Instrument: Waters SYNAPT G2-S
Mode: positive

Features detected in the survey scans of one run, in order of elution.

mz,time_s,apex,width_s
245.9806,63,8.6e2,12
129.9719,63,7.1e2,32
179.9484,63,6.4e2,33
140.9872,63,6.3e2,28
616.1592,63,6.3e2,17
225.9332,63,5.6e2,20
194.9377,63,5.3e2,53
113.9408,63,5.3e2,24
306.0733,63,5.0e2,17
161.0940,63,4.9e2,25
177.9573,63,4.0e2,43
136.0250,63,3.9e2,20
124.9563,63,3.8e2,60
155.9734,63,3.2e2,51
343.8968,63,2.5e2,20
231.0435,66,3.1e3,15
173.9613,66,2.9e3,20
666.0675,66,2.8e3,15
136.9317,66,2.7e3,53
179.0485,66,2.6e3,20
361.0020,66,2.6e3,15
243.0435,66,2.3e3,15
119.0496,66,2.0e3,12
165.0550,66,2.0e3,15
257.0768,66,1.8e3,20
110.0355,66,1.6e3,20
276.5661,66,1.5e3,25
290.0573,66,1.5e3,15
235.0209,66,1.4e3,15
242.9825,66,1.4e3,20
381.0866,66,1.4e3,25
177.0338,66,1.4e3,15
362.0081,66,1.3e3,15
245.0589,66,1.3e3,25
147.0446,66,1.2e3,20
182.0817,66,1.2e3,12
131.9509,66,1.1e3,45
155.9510,66,1.0e3,20
101.9767,66,9.4e2,25
353.0132,66,9.0e2,25
233.0593,66,8.9e2,24
215.9708,66,8.5e2,53
219.9656,66,7.8e2,15
209.0049,66,7.4e2,25
334.0416,66,7.3e2,20
195.9311,66,6.3e2,23
199.0710,66,6.2e2,24
220.1163,66,5.6e2,40
425.9954,66,5.5e2,15
230.9808,66,5.1e2,28
139.9568,66,3.6e2,28
345.0317,66,3.3e2,15
123.0559,71,1.9e3,17
299.0724,71,1.4e3,25
421.0847,71,6.2e2,28
215.9728,71,5.1e2,28
169.9069,71,5.0e2,48
183.9224,71,3.9e2,48
175.9187,71,3.3e2,20
145.9666,74,1.9e3,33
113.0352,74,6.6e2,33
127.9562,74,5.0e2,28
138.9913,74,4.1e2,28
169.9648,74,2.3e2,23
275.9930,79,2.5e3,13
184.9800,79,2.2e3,16
138.9709,79,2.1e3,16
267.9327,79,1.7e3,21
242.0997,79,1.7e3,28
246.9596,79,9.3e2,16
217.0016,79,8.0e2,16
143.9513,79,7.9e2,20
414.2704,79,6.2e2,35
141.9712,79,5.6e2,28
247.0129,79,5.5e2,33
301.0740,79,3.7e2,63
281.9477,79,3.2e2,16
252.9198,79,2.9e2,23
143.9822,79,2.6e2,44
175.9770,83,2.2e3,16
157.9670,83,1.7e3,32
217.9879,83,1.6e3,25
203.9721,83,9.0e2,35
306.0018,83,8.0e2,23
240.9776,83,6.9e2,12
143.0013,83,6.8e2,33
231.0122,83,6.7e2,40
113.9772,83,6.3e2,12
185.0424,83,5.8e2,20
124.9917,83,4.9e2,35
222.9611,83,4.5e2,25
253.9505,83,3.8e2,28
210.9342,83,3.0e2,41
140.9929,83,3.0e2,36
126.9481,83,2.9e2,25
179.9890,83,2.3e2,25
211.9287,83,1.6e2,36
149.0214,87,1.2e3,20
371.6036,87,4.4e2,20
247.8839,87,4.4e2,44
114.9484,87,2.8e2,33
158.9969,87,2.4e2,25
102.9550,87,2.1e2,48
291.0700,91,2.8e3,12
153.0661,91,1.8e3,16
306.0798,91,1.5e3,12
135.0303,91,1.1e3,12
154.9666,91,6.1e2,33
138.9645,91,5.1e2,48
188.9384,91,4.5e2,44
197.9608,91,3.8e2,56
144.9822,91,3.7e2,48
185.8936,91,2.9e2,40
156.9611,91,2.6e2,36
185.9272,91,2.5e2,44
182.9636,91,2.3e2,28
207.9865,91,2.2e2,23
209.9279,94,1.3e3,40
181.9334,94,1.3e3,60
269.9119,94,1.0e3,48
185.8849,94,4.0e2,28
138.9892,94,2.9e2,28
179.9920,94,2.9e2,28
258.8991,94,2.7e2,40
118.9216,94,2.4e2,20
166.9324,94,1.8e2,16
151.9230,99,2.5e3,61
192.9485,99,1.4e3,56
286.9207,99,1.0e3,32
119.0365,99,9.2e2,12
223.9062,99,4.6e2,48
218.8668,99,4.6e2,44
266.9161,99,4.3e2,25
213.8887,99,4.2e2,44
134.9429,99,4.0e2,40
137.9648,99,3.0e2,32
177.9022,99,2.7e2,23
335.8603,99,1.7e2,16
381.0746,102,4.3e2,25
213.9233,102,4.2e2,40
135.9925,102,3.2e2,56
243.8814,102,3.1e2,16
101.9650,102,2.8e2,53
173.9313,102,2.8e2,32
164.9209,102,2.8e2,25
152.9211,102,2.7e2,41
194.1177,107,1.5e3,49
227.8837,107,6.2e2,28
196.9126,107,5.4e2,45
172.9777,107,4.7e2,65
193.9172,107,4.0e2,43
133.9120,107,2.9e2,20
308.0876,107,2.8e2,32
287.9186,107,2.6e2,23
170.9768,107,1.9e2,21
130.0506,111,2.9e3,20
179.9181,111,6.6e2,52
484.1179,111,4.6e2,40
241.8844,111,4.0e2,52
267.1325,111,3.3e2,16
132.0810,115,3.1e3,28
142.0658,115,3.0e3,25
130.0656,115,1.8e3,25
279.0960,115,1.6e3,24
365.1027,115,4.7e2,28
143.0731,119,3.3e3,20
115.0545,119,1.4e3,33
225.0729,122,2.7e3,12
157.0840,122,2.2e3,25
196.8866,122,4.2e2,45
213.1100,127,2.9e3,29
136.0767,127,1.3e3,25
222.9599,127,4.0e2,36
199.1806,127,3.9e2,189
159.9571,127,3.8e2,65
239.0894,131,2.5e3,34
267.1189,136,1.1e3,17
114.0916,136,1.0e3,17
782.2820,139,2.6e3,17
822.2615,139,2.2e3,16
833.2479,139,1.8e3,16
782.2602,139,1.3e3,20
830.2447,139,8.2e2,24
171.1495,139,7.4e2,70
209.9308,139,6.7e2,37
221.1386,148,2.3e3,29
766.3785,148,1.1e3,33
191.9332,148,4.8e2,54
171.0995,151,1.2e3,15
251.1256,151,1.1e3,20
123.0813,156,3.3e3,13
279.0924,156,8.2e2,118
182.0579,159,3.7e2,20
271.1138,168,2.2e3,25
574.2203,168,6.9e2,28
209.9408,168,6.9e2,32
220.1128,168,5.5e2,146
124.0866,168,4.3e2,33
179.9907,172,3.7e2,33
771.2949,176,8.7e2,61
